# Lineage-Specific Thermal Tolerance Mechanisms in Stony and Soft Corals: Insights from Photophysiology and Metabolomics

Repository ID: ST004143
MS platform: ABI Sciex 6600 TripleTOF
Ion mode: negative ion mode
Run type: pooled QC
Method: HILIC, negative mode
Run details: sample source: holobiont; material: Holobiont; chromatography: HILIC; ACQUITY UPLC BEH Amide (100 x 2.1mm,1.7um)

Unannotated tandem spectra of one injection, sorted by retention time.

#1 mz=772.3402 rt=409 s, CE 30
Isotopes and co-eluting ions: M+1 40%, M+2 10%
451.2169:3 469.2198:1 597.2897:2 736.3152:3 754.3303:35 772.3410:100

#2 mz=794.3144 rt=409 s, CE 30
598.7009:64 598.7427:100 754.3571:72 772.3564:45 776.3005:36 794.3119:55 794.3229:14

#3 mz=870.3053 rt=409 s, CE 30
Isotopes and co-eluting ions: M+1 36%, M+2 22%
754.3262:7 772.3394:100 870.3047:5

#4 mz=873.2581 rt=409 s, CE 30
755.3074:5 755.3460:10 772.3228:15 772.3533:29 773.3411:100 773.3825:18 774.3546:10 775.3065:8 775.3383:57 775.3653:18 873.2671:27

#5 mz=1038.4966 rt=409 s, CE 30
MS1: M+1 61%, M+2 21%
754.3166:41 772.3199:100 772.3409:100 1038.5020:39

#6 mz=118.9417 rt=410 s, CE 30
59.0152:100 95.9523:4

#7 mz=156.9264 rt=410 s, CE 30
59.0142:100 76.9700:82

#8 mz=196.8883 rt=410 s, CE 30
79.9556:3 96.9596:92 98.9562:100 116.9275:9 152.9158:2

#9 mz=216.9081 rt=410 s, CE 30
59.0139:75 79.9560:3 96.9595:100 136.9386:34 156.9828:10

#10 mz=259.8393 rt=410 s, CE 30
99.9275:3 179.8833:100

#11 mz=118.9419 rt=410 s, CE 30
59.0151:100 95.9551:4

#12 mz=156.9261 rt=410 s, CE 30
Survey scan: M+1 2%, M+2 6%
59.0149:100 76.9689:60 116.9491:8
